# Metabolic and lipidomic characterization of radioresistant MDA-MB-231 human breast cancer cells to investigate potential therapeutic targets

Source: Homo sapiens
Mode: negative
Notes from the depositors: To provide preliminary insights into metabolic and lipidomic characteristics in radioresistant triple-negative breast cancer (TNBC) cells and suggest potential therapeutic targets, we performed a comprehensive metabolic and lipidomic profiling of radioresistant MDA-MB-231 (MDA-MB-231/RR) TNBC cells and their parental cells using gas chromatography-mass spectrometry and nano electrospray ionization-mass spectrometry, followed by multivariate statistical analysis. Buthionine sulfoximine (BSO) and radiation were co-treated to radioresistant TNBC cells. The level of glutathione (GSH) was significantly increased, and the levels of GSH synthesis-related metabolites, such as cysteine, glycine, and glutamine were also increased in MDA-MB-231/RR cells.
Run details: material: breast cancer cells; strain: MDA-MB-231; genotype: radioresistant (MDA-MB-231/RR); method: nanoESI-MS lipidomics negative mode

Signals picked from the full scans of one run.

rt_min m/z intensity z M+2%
0.14 588.9 3.7e3 - -
0.14 750.5 3.8e3 - -
0.14 1054.8 3.1e3 - -
0.14 748.5 6.8e3 1 -
0.14 809.0 5.7e3 - -
0.14 776.6 4.0e3 - -
0.14 614.5 3.9e3 - -
0.14 626.0 3.8e3 - -
0.14 1061.6 3.4e3 - -
0.14 837.5 3.1e3 - -
0.14 617.8 4.3e3 - -
0.14 589.2 3.7e3 - -
0.14 1030.8 3.7e3 - -
0.14 1070.4 3.2e3 - -
0.14 657.0 3.2e3 - -
0.14 1060.4 3.0e3 - -
0.15 887.7 6.1e3 1 -
0.15 819.4 5.0e3 1 -
0.15 774.5 3.8e3 - -
0.15 750.7 3.4e3 - -
0.15 836.5 3.2e3 - -
0.15 628.3 3.1e3 - -
0.15 613.9 7.0e3 - -
0.15 568.4 6.6e3 - -
0.15 568.2 6.3e3 - -
0.15 591.9 5.3e3 - -
0.15 775.6 4.6e3 - -
0.15 590.6 4.5e3 - -
0.15 591.3 4.0e3 - -
0.15 1062.7 3.3e3 - -
0.15 748.6 6.5e3 1 -
0.15 557.2 4.8e3 - -
0.15 560.8 6.0e3 - -
0.15 631.2 4.2e3 - -
0.15 791.5 3.3e3 - -
0.15 577.9 7.3e3 - -
0.15 833.7 4.8e3 - -
0.15 757.7 4.7e3 - -
0.15 863.6 4.4e3 - -
0.15 569.3 4.3e3 - -
0.15 534.1 4.1e3 - -
0.15 805.3 4.0e3 - -
0.15 580.3 3.9e3 - -
0.15 762.5 3.7e3 1 -
0.15 1060.2 3.7e3 - -
0.15 1030.5 3.4e3 - -
0.16 1043.7 3.9e3 - -
0.16 1062.7 3.7e3 - -
0.16 742.6 3.1e3 - -
0.16 807.0 6.3e3 - -
0.16 587.9 7.2e3 - -
0.16 607.3 7.1e3 - -
0.16 595.4 6.4e3 - -
0.16 818.4 6.2e3 1 -
0.16 607.7 6.1e3 - -
0.16 721.6 4.0e3 - -
0.16 1078.1 3.6e3 - -
0.16 764.4 3.5e3 - -
0.16 658.2 3.0e3 - -
0.16 535.8 6.1e3 - -
0.16 550.1 5.1e3 - -
0.16 624.3 3.7e3 - -
0.16 1086.3 3.4e3 - -
0.16 534.5 5.1e3 - -
0.16 640.3 3.7e3 - -
0.16 862.6 3.1e3 - -
0.17 600.1 5.3e3 - -
0.17 835.5 5.2e3 - -
0.17 766.6 4.7e3 - -
0.17 863.7 4.4e3 - -
0.17 816.4 3.2e3 - -
0.17 777.5 3.0e3 1 -
0.17 535.5 7.0e3 - -
0.17 592.1 6.3e3 - -
0.17 750.5 5.1e3 - -
0.17 577.4 4.7e3 - -
0.17 626.2 3.9e3 1 -
0.17 776.5 3.3e3 - -
0.17 625.2 3.2e3 - -
0.17 1069.4 3.1e3 - -
0.17 536.4 7.2e3 - -
0.17 582.2 7.1e3 - -
0.17 609.6 6.3e3 - -
0.17 719.6 5.2e3 1 -
0.17 511.0 4.6e3 - -
0.17 630.9 4.2e3 - -
0.17 834.5 4.1e3 - -
0.17 1063.8 3.6e3 - -
0.17 581.3 3.5e3 - -
0.17 831.1 3.4e3 - -
0.17 745.7 3.3e3 - -
0.18 887.6 6.2e3 - -
0.18 615.3 5.2e3 - -
0.18 784.7 4.4e3 - -
0.18 784.5 4.4e3 - -
0.18 556.6 4.3e3 - -
0.18 1038.5 3.7e3 - -
0.18 1056.3 3.6e3 - -
0.18 1036.6 3.5e3 - -
0.18 624.2 3.4e3 - -
0.18 773.8 3.4e3 - -
0.18 1033.5 3.2e3 - -
0.18 1037.2 3.1e3 - -
0.18 558.2 5.4e3 - -
0.18 606.2 5.0e3 - -
0.18 556.9 4.7e3 - -
0.18 774.3 3.9e3 - -
0.18 693.5 3.2e3 - -
0.18 790.4 5.9e3 - -
0.18 1012.5 3.6e3 - -
0.18 805.5 3.2e3 - -
0.18 605.8 3.0e3 - -
0.18 558.8 7.3e3 - -
0.18 566.9 6.1e3 - -
0.18 630.2 4.1e3 - -
0.18 589.0 3.7e3 - -
0.18 1011.7 3.2e3 - -
0.18 631.4 3.2e3 - -
0.18 611.3 7.2e3 - -
0.18 538.6 4.7e3 - -
0.18 1084.2 3.6e3 - -
0.18 1039.8 3.5e3 - -
0.18 761.9 3.4e3 - -
0.19 611.8 6.6e3 - -
0.19 576.3 5.0e3 - -
0.19 776.6 3.8e3 - -
0.19 1042.6 3.4e3 - -
0.19 1088.5 3.4e3 - -
0.19 767.5 3.1e3 - -
0.19 617.5 3.6e3 - -
0.19 533.1 3.3e3 - -
0.19 600.9 3.2e3 - -
0.19 804.5 3.0e3 - -
0.19 557.0 5.6e3 - -
0.19 551.0 3.6e3 - -
0.19 590.3 5.2e3 - -
0.19 764.5 3.9e3 - -
0.19 810.5 3.6e3 - -
0.19 693.5 3.3e3 - -
0.19 599.6 3.6e3 - -
0.19 549.4 3.1e3 - -
0.20 589.2 3.8e3 - -
0.20 1038.7 3.1e3 - -
0.20 582.4 7.5e3 - -
0.20 599.9 4.8e3 - -
0.20 775.6 4.5e3 - -
0.20 576.3 4.4e3 - -
0.20 816.4 3.7e3 - -
0.20 1065.4 3.2e3 - -
0.20 655.3 3.2e3 - -
0.20 567.4 4.1e3 - -
0.20 831.5 3.8e3 - -
0.20 550.7 3.5e3 - -
0.20 510.8 3.5e3 - -
0.20 627.2 3.2e3 - -
0.20 1063.3 3.0e3 - -
0.20 615.9 7.4e3 - -
0.20 748.6 5.9e3 1 -
0.20 761.5 5.9e3 - -
0.20 863.6 5.7e3 - -
0.20 632.9 4.4e3 - -
0.20 1066.1 4.3e3 - -
0.20 1038.5 4.3e3 - -
0.20 1014.6 3.8e3 - -
0.20 1067.7 3.6e3 - -
0.20 568.9 3.4e3 - -
0.20 775.3 3.1e3 - -
0.20 886.5 6.9e3 1 -
0.20 582.0 5.9e3 - -
0.20 594.7 4.9e3 - -
0.20 630.8 4.7e3 - -
0.20 722.6 4.2e3 - -
0.20 631.2 3.9e3 - -
0.20 861.5 3.2e3 - -
0.21 595.1 7.1e3 - -
0.21 560.7 7.0e3 - -
0.21 590.1 6.1e3 - -
0.21 818.3 5.5e3 - -
0.21 607.7 5.1e3 - -
0.21 642.1 4.3e3 - -
0.21 861.6 3.8e3 - -
0.21 883.5 3.2e3 1 -
0.21 592.1 6.7e3 1 -
0.21 550.1 5.3e3 - -
0.21 758.1 5.1e3 - -
0.21 750.5 4.1e3 - -
0.21 586.5 6.8e3 - -
0.21 556.7 6.0e3 - -
0.21 575.7 5.1e3 1 -
0.21 552.1 4.6e3 - -
0.21 1012.8 4.5e3 - -
0.21 598.1 4.4e3 - -
0.21 617.2 3.9e3 - -
0.21 816.5 3.5e3 1 -
0.22 759.4 6.4e3 - -
0.22 509.1 5.0e3 1 -
0.22 638.9 3.3e3 - -
0.22 1086.7 3.1e3 - -
0.22 1040.2 3.1e3 - -
0.22 561.0 7.5e3 - -
0.22 568.1 6.5e3 - -
0.22 615.3 5.5e3 - -
0.22 1086.6 3.6e3 - -
0.22 888.6 3.5e3 - -
0.22 866.4 3.2e3 - -
0.22 1064.5 3.1e3 - -
0.22 611.0 7.5e3 - -
0.22 616.9 6.0e3 - -
0.22 758.4 3.7e3 - -
0.22 630.0 3.6e3 - -
0.22 834.9 3.5e3 - -
0.22 1034.6 3.5e3 - -
0.22 560.5 4.0e3 - -
0.22 548.1 3.3e3 - -
0.22 641.8 3.1e3 - -
0.22 761.7 4.6e3 1 -
0.22 600.4 4.3e3 - -
0.22 864.6 3.6e3 - -
0.22 1060.7 3.4e3 - -
0.23 808.5 7.5e3 - -
0.23 608.6 5.8e3 - -
0.23 626.1 3.7e3 - -
0.23 749.5 3.7e3 - -
0.23 773.6 3.0e3 - -
0.23 593.6 6.2e3 - -
0.23 806.7 5.9e3 - -
0.23 576.1 5.8e3 - -
0.23 1067.9 4.6e3 - -
0.23 806.0 4.3e3 - -
0.23 1039.4 3.4e3 - -
0.23 1070.1 3.1e3 - -
0.23 886.6 6.4e3 - -
0.23 567.0 5.8e3 - -
0.23 600.0 5.0e3 - -
0.23 613.9 4.9e3 - -
0.23 511.3 4.1e3 - -
0.23 625.2 3.2e3 - -
0.23 639.3 3.9e3 - -
0.23 634.2 3.4e3 1 -
0.23 618.4 3.1e3 - -
0.23 748.5 5.9e3 1 -
0.23 613.9 5.1e3 - -
0.23 509.0 4.9e3 - -
0.23 559.5 4.7e3 - -
0.23 581.7 4.2e3 - -
0.23 831.3 4.0e3 - -
0.23 776.6 3.8e3 - -
0.23 745.5 3.7e3 - -
0.23 654.1 3.5e3 - -
0.23 1013.6 3.4e3 - -
0.23 510.6 3.1e3 1 -
0.24 566.4 6.8e3 - -
0.24 590.2 4.4e3 - -
0.24 509.5 3.6e3 - -
0.24 568.2 6.0e3 - -
0.24 766.5 4.0e3 - -
0.24 863.8 3.7e3 - -
0.24 1059.6 3.5e3 - -
0.24 1030.3 3.5e3 - -
0.24 1042.8 3.1e3 - -
0.24 539.0 6.7e3 - -
0.24 654.4 3.7e3 - -
0.24 791.4 3.3e3 - -
0.24 484.4 3.2e3 - -
0.24 836.7 3.8e3 - -
0.25 761.4 6.7e3 1 -
0.25 1065.6 5.9e3 - -
0.25 833.0 3.3e3 - -
0.25 612.3 7.4e3 - -
0.25 590.1 6.7e3 - -
0.25 581.9 4.3e3 - -
0.25 577.1 4.1e3 - -
0.25 774.7 3.9e3 - -
0.25 1068.5 3.8e3 1 -
0.25 1062.2 3.8e3 - -
0.25 722.5 3.6e3 - -
0.25 624.0 3.4e3 - -
0.25 1086.7 3.2e3 1 -
0.25 609.8 6.6e3 - -
0.25 719.7 5.3e3 - -
0.25 560.1 5.1e3 - -
0.25 628.2 4.1e3 - -
0.25 721.6 3.9e3 - -
0.25 816.4 3.5e3 1 -
0.25 1041.5 3.4e3 - -
0.25 1058.8 3.2e3 - -
0.25 582.4 7.0e3 - -
0.25 784.0 5.3e3 - -
0.25 631.0 5.0e3 - -
0.25 552.2 4.9e3 - -
0.25 791.4 3.4e3 - -
0.25 578.4 7.4e3 - -
0.25 615.4 6.6e3 - -
0.25 719.5 6.3e3 - -
0.25 600.2 4.4e3 1 -
0.25 716.6 3.4e3 - -
0.25 601.1 3.4e3 - -
0.25 540.3 3.4e3 - -
0.25 883.5 3.3e3 1 -
0.25 864.5 3.1e3 - -
0.26 775.6 4.3e3 - -
0.26 1040.5 3.9e3 1 -
0.26 1088.9 3.6e3 - -
0.26 805.5 5.2e3 - -
0.26 606.1 4.3e3 - -
0.26 540.1 4.0e3 - -
0.26 805.4 3.8e3 - -
0.26 1061.5 3.6e3 - -
0.26 580.3 5.5e3 - -
0.26 593.3 4.8e3 - -
0.26 1060.9 3.8e3 - -
0.26 792.4 3.3e3 - -
0.26 1090.4 3.1e3 - -
0.26 607.1 7.0e3 - -
0.26 887.6 5.7e3 - -
0.26 835.7 5.1e3 - -
0.26 597.3 4.5e3 - -
0.26 510.9 4.2e3 - -
0.26 722.6 4.1e3 - -
0.26 1068.9 3.7e3 - -
0.26 1086.2 3.7e3 - -
0.26 1014.4 3.2e3 - -
0.26 623.4 3.0e3 - -
0.26 818.4 6.5e3 - -
0.26 579.2 4.5e3 - -
0.26 634.2 3.5e3 - -
0.26 1038.6 3.5e3 - -
0.26 1039.9 3.2e3 - -
0.26 641.3 3.2e3 - -
0.26 1090.6 3.1e3 - -
0.27 789.1 7.2e3 - -
0.27 807.2 6.7e3 - -
0.27 790.4 6.1e3 - -
0.27 766.6 4.8e3 1 -
0.27 864.7 3.5e3 - -
0.27 589.3 3.3e3 - -
0.27 1060.5 3.2e3 - -
0.27 886.6 7.0e3 - -
0.27 560.7 6.0e3 - -
0.27 805.4 3.9e3 - -
0.27 639.1 3.2e3 - -
0.27 792.5 3.1e3 - -
0.27 760.7 6.5e3 - -
0.27 809.3 5.7e3 - -
0.27 758.0 5.2e3 - -
0.27 633.0 5.0e3 - -
0.27 1061.8 3.3e3 - -
0.27 624.4 3.3e3 - -
0.27 744.5 3.2e3 - -
0.27 819.4 5.4e3 - -
0.27 759.2 5.4e3 - -
0.27 618.1 4.6e3 1 -
0.27 617.1 4.6e3 - -
0.27 634.2 3.7e3 - -
0.27 568.7 3.7e3 - -
0.27 833.2 3.3e3 - -
0.27 638.3 3.2e3 - -
0.27 833.9 3.2e3 - -
0.28 592.0 5.8e3 - -
0.28 834.6 3.9e3 - -
0.28 1040.2 3.8e3 1 -
0.28 831.5 4.5e3 - -
0.28 835.4 4.4e3 - -
0.28 550.4 3.8e3 - -
0.28 631.7 3.4e3 - -
0.28 656.1 3.1e3 - -
0.28 568.2 7.2e3 - -
0.28 588.1 6.2e3 - -
0.28 640.1 4.7e3 - -
0.28 510.9 4.3e3 - -
0.28 721.5 3.9e3 - -
0.28 1042.9 3.9e3 - -
0.28 628.4 3.9e3 - -
0.28 534.0 3.6e3 - -
0.28 1061.2 3.3e3 - -
0.28 578.8 4.7e3 - -
0.28 820.5 4.2e3 - -
0.28 1068.7 4.0e3 - -
0.28 816.4 3.6e3 - -
0.28 549.6 3.4e3 - -
0.28 762.0 3.4e3 - -
0.28 861.5 3.3e3 - -
0.28 580.2 6.7e3 - -
0.28 578.4 6.2e3 - -
0.28 597.3 5.4e3 - -
0.28 580.7 3.8e3 - -
0.28 1037.6 3.2e3 - -
0.28 643.2 3.1e3 - -
0.29 611.1 7.3e3 - -
0.29 758.3 4.6e3 - -
0.29 636.9 3.1e3 - -
0.29 605.1 3.1e3 - -
0.29 720.6 5.2e3 - -
0.29 810.1 3.9e3 - -
0.29 1070.4 3.1e3 - -
0.29 582.1 5.2e3 - -
0.29 746.6 3.9e3 - -
0.29 1040.7 3.8e3 - -
0.29 832.4 3.3e3 - -
0.29 640.6 3.2e3 - -
